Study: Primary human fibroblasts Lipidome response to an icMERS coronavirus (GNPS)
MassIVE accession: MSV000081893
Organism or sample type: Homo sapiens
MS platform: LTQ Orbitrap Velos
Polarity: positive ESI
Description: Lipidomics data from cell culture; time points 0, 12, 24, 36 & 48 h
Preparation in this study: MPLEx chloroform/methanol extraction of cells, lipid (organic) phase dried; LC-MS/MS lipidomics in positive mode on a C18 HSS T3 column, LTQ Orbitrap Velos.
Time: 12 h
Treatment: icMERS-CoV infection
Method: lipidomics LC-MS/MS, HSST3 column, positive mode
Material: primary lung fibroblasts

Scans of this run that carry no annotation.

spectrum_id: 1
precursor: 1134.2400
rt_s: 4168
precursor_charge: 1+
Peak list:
Mz:296.330; intensity:6
Mz:297.334; intensity:3
Mz:552.607; intensity:49
Mz:553.610; intensity:93
Mz:554.614; intensity:43
Mz:580.638; intensity:46
Mz:581.641; intensity:100
Mz:582.645; intensity:49
$$$$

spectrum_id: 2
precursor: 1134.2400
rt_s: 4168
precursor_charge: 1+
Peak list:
Mz:552.780; intensity:49
Mz:553.738; intensity:94
Mz:554.687; intensity:44
Mz:555.311; intensity:2
Mz:580.778; intensity:51
Mz:581.753; intensity:100
Mz:582.733; intensity:55
$$$$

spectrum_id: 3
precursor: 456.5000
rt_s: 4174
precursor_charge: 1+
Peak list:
Mz:106.901; intensity:4
Mz:111.067; intensity:3
Mz:136.953; intensity:4
Mz:188.164; intensity:3
Mz:217.951; intensity:4
Mz:231.747; intensity:3
Mz:296.722; intensity:4
Mz:300.326; intensity:19
Mz:301.329; intensity:100
Mz:302.332; intensity:79
Mz:311.346; intensity:4
Mz:312.353; intensity:9
Mz:339.380; intensity:4
Mz:340.385; intensity:10
Mz:361.169; intensity:3
Mz:372.727; intensity:3
Mz:410.461; intensity:7
Mz:441.797; intensity:3
$$$$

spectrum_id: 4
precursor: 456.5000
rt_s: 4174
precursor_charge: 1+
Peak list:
Mz:300.366; intensity:25
Mz:301.367; intensity:100
Mz:302.371; intensity:90
Mz:438.411; intensity:2
$$$$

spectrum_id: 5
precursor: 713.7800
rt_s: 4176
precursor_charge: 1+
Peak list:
Mz:123.117; intensity:2
Mz:132.138; intensity:17
Mz:133.142; intensity:6
Mz:580.639; intensity:6
Mz:581.641; intensity:38
Mz:582.645; intensity:100
$$$$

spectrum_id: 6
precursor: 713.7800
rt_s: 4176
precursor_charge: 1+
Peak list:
Mz:580.808; intensity:14
Mz:581.825; intensity:84
Mz:582.768; intensity:100
Mz:583.543; intensity:4
Mz:695.872; intensity:5
$$$$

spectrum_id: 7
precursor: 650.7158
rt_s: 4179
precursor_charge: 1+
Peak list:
Mz:139.083; intensity:2
Mz:153.142; intensity:3
Mz:295.333; intensity:17
Mz:300.365; intensity:5
Mz:323.389; intensity:20
Mz:370.440; intensity:4
Mz:398.425; intensity:4
Mz:632.141; intensity:6
Mz:633.016; intensity:29
Mz:633.789; intensity:100
$$$$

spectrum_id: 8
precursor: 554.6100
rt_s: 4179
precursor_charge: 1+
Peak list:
Mz:535.876; intensity:27
Mz:536.857; intensity:2
Mz:554.603; intensity:100
$$$$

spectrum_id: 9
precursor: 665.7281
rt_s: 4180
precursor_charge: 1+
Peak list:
Mz:171.038; intensity:11
Mz:227.219; intensity:13
Mz:245.095; intensity:10
Mz:301.308; intensity:8
Mz:352.428; intensity:4
Mz:552.441; intensity:4
Mz:553.553; intensity:13
Mz:591.594; intensity:3
Mz:595.778; intensity:3
Mz:605.856; intensity:4
Mz:607.697; intensity:4
Mz:608.529; intensity:18
Mz:609.506; intensity:100
Mz:619.863; intensity:7
Mz:630.686; intensity:18
Mz:647.017; intensity:14
Mz:647.768; intensity:41
Mz:648.723; intensity:36
$$$$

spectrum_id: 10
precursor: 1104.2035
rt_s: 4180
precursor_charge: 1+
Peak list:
Mz:268.300; intensity:13
Mz:296.331; intensity:38
Mz:300.326; intensity:5
Mz:324.362; intensity:5
Mz:352.393; intensity:5
Mz:506.564; intensity:5
Mz:524.576; intensity:99
Mz:534.599; intensity:5
Mz:552.607; intensity:99
Mz:553.609; intensity:2
Mz:562.627; intensity:6
Mz:580.638; intensity:100
$$$$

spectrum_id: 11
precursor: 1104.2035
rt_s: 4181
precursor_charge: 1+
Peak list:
Mz:524.667; intensity:81
Mz:552.687; intensity:92
Mz:553.504; intensity:4
Mz:580.739; intensity:100
Mz:581.558; intensity:4
$$$$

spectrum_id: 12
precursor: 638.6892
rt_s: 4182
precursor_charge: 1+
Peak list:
Mz:283.354; intensity:9
Mz:300.328; intensity:18
Mz:381.693; intensity:4
Mz:508.592; intensity:5
Mz:550.778; intensity:13
Mz:578.695; intensity:11
Mz:579.582; intensity:6
Mz:580.523; intensity:8
Mz:582.514; intensity:10
Mz:590.893; intensity:5
Mz:592.866; intensity:8
Mz:606.691; intensity:6
Mz:619.266; intensity:4
Mz:619.919; intensity:33
Mz:620.763; intensity:100
Mz:621.720; intensity:29
$$$$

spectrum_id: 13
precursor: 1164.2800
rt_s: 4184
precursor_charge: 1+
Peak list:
Mz:580.639; intensity:15
Mz:581.642; intensity:64
Mz:582.645; intensity:100
Mz:583.649; intensity:67
Mz:584.651; intensity:16
$$$$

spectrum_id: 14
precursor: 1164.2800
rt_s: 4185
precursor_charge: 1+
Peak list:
Mz:580.845; intensity:19
Mz:581.827; intensity:72
Mz:582.779; intensity:100
Mz:583.747; intensity:72
Mz:584.715; intensity:18
$$$$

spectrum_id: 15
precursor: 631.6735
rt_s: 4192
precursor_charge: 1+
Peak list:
Mz:151.179; intensity:7
Mz:165.171; intensity:5
Mz:193.166; intensity:6
Mz:309.355; intensity:6
Mz:323.378; intensity:5
Mz:365.424; intensity:8
Mz:379.454; intensity:9
Mz:391.437; intensity:5
Mz:435.504; intensity:11
Mz:491.704; intensity:10
Mz:519.632; intensity:12
Mz:533.694; intensity:8
Mz:547.646; intensity:12
Mz:561.763; intensity:10
Mz:575.796; intensity:8
Mz:612.954; intensity:5
Mz:613.790; intensity:100
Mz:614.785; intensity:7
$$$$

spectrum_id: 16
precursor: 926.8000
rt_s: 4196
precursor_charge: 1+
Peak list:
Mz:467.487; intensity:7
Mz:576.633; intensity:6
Mz:577.657; intensity:10
Mz:578.670; intensity:13
Mz:579.664; intensity:26
Mz:599.649; intensity:7
Mz:602.679; intensity:5
Mz:603.678; intensity:6
Mz:625.648; intensity:6
Mz:626.678; intensity:14
Mz:627.649; intensity:16
Mz:652.670; intensity:8
Mz:653.686; intensity:9
Mz:655.728; intensity:6
Mz:891.986; intensity:6
Mz:908.197; intensity:7
Mz:909.038; intensity:28
Mz:909.947; intensity:100
$$$$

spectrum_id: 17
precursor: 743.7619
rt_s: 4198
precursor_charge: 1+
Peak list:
Mz:281.260; intensity:6
Mz:309.300; intensity:8
Mz:323.332; intensity:7
Mz:337.333; intensity:7
Mz:351.355; intensity:7
Mz:365.364; intensity:6
Mz:379.396; intensity:7
Mz:393.428; intensity:6
Mz:407.444; intensity:8
Mz:435.482; intensity:7
Mz:449.487; intensity:6
Mz:491.565; intensity:7
Mz:575.642; intensity:6
Mz:685.827; intensity:7
Mz:687.838; intensity:6
Mz:697.902; intensity:6
Mz:707.844; intensity:9
Mz:725.831; intensity:100
$$$$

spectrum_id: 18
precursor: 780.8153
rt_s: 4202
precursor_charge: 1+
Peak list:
Mz:184.036; intensity:12
Mz:389.451; intensity:11
Mz:392.368; intensity:29
Mz:420.451; intensity:10
Mz:509.720; intensity:13
Mz:639.744; intensity:24
Mz:692.859; intensity:10
Mz:697.960; intensity:11
Mz:709.827; intensity:10
Mz:715.950; intensity:17
Mz:720.875; intensity:10
Mz:721.641; intensity:28
Mz:722.724; intensity:15
Mz:724.787; intensity:10
Mz:745.816; intensity:45
Mz:762.200; intensity:20
Mz:762.860; intensity:100
Mz:763.746; intensity:44
$$$$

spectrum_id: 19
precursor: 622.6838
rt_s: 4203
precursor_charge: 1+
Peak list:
Mz:267.276; intensity:13
Mz:282.321; intensity:17
Mz:298.322; intensity:15
Mz:300.336; intensity:76
Mz:310.362; intensity:3
Mz:323.344; intensity:18
Mz:328.345; intensity:5
Mz:338.406; intensity:27
Mz:354.405; intensity:37
Mz:356.436; intensity:100
Mz:370.399; intensity:3
Mz:426.482; intensity:10
Mz:552.680; intensity:8
Mz:562.665; intensity:3
Mz:578.853; intensity:3
Mz:592.840; intensity:5
Mz:604.725; intensity:26
Mz:605.694; intensity:15
$$$$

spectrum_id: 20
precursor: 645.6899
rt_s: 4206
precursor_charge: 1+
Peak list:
Mz:165.128; intensity:9
Mz:323.383; intensity:8
Mz:351.405; intensity:9
Mz:365.413; intensity:10
Mz:393.443; intensity:17
Mz:407.435; intensity:11
Mz:435.528; intensity:16
Mz:449.544; intensity:12
Mz:463.532; intensity:15
Mz:477.668; intensity:17
Mz:519.721; intensity:14
Mz:533.663; intensity:13
Mz:547.663; intensity:14
Mz:561.708; intensity:16
Mz:575.735; intensity:14
Mz:589.808; intensity:15
Mz:627.759; intensity:100
Mz:628.596; intensity:8
$$$$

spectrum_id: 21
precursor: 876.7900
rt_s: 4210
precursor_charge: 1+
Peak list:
Mz:547.565; intensity:3
Mz:548.595; intensity:5
Mz:549.585; intensity:5
Mz:575.702; intensity:28
Mz:576.653; intensity:85
Mz:577.619; intensity:100
Mz:578.645; intensity:39
Mz:579.635; intensity:38
Mz:601.635; intensity:12
Mz:602.654; intensity:45
Mz:603.637; intensity:63
Mz:604.651; intensity:39
Mz:605.637; intensity:47
Mz:841.908; intensity:11
Mz:859.193; intensity:12
Mz:859.923; intensity:85
$$$$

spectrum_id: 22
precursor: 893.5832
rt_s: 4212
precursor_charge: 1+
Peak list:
Mz:340.043; intensity:9
Mz:501.609; intensity:78
Mz:518.986; intensity:8
Mz:519.655; intensity:100
Mz:580.747; intensity:10
Mz:833.790; intensity:3
Mz:838.004; intensity:3
Mz:858.171; intensity:2
Mz:875.026; intensity:9
Mz:876.014; intensity:24
Mz:876.848; intensity:8
$$$$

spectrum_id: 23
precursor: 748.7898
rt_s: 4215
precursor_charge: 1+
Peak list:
Mz:95.085; intensity:4
Mz:109.101; intensity:5
Mz:123.117; intensity:6
Mz:175.111; intensity:2
Mz:184.073; intensity:100
Mz:185.077; intensity:17
Mz:203.142; intensity:7
Mz:245.190; intensity:2
Mz:675.754; intensity:8
$$$$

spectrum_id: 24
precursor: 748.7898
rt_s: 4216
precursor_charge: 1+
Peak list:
Mz:183.998; intensity:4
Mz:364.398; intensity:2
Mz:675.792; intensity:7
Mz:691.505; intensity:3
Mz:696.855; intensity:10
Mz:713.876; intensity:4
Mz:714.869; intensity:100
Mz:731.863; intensity:18
Mz:732.848; intensity:30
$$$$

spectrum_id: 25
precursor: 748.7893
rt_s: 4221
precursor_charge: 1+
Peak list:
Mz:95.085; intensity:3
Mz:97.102; intensity:3
Mz:109.101; intensity:4
Mz:111.116; intensity:2
Mz:123.117; intensity:6
Mz:137.132; intensity:3
Mz:184.073; intensity:100
Mz:185.077; intensity:3
Mz:385.274; intensity:4
Mz:674.751; intensity:8
Mz:730.790; intensity:2
$$$$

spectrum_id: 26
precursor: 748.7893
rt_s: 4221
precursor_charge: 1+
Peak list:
Mz:184.074; intensity:4
Mz:364.373; intensity:3
Mz:674.868; intensity:6
Mz:695.846; intensity:11
Mz:713.862; intensity:100
Mz:730.870; intensity:20
Mz:731.886; intensity:31
$$$$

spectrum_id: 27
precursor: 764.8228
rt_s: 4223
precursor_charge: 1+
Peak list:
Mz:184.090; intensity:4
Mz:378.351; intensity:4
Mz:579.740; intensity:4
Mz:623.702; intensity:15
Mz:685.888; intensity:3
Mz:688.686; intensity:5
Mz:689.815; intensity:8
Mz:704.764; intensity:4
Mz:705.744; intensity:3
Mz:706.684; intensity:4
Mz:708.727; intensity:5
Mz:709.678; intensity:3
Mz:712.026; intensity:13
Mz:728.786; intensity:6
Mz:729.935; intensity:51
Mz:746.298; intensity:12
Mz:746.940; intensity:96
Mz:747.846; intensity:100
$$$$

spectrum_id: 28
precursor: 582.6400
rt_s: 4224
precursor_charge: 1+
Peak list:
Mz:563.899; intensity:100
Mz:564.793; intensity:7
$$$$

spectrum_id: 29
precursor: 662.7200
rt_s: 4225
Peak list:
Mz:284.321; intensity:46
Mz:312.352; intensity:4
Mz:340.393; intensity:100
Mz:341.218; intensity:3
Mz:356.430; intensity:28
Mz:607.580; intensity:2
Mz:626.655; intensity:3
Mz:627.786; intensity:3
Mz:644.201; intensity:4
Mz:644.824; intensity:16
Mz:645.793; intensity:30
$$$$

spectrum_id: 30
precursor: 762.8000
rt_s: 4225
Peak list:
Mz:125.000; intensity:2
Mz:184.073; intensity:100
Mz:185.077; intensity:11
Mz:186.078; intensity:4
$$$$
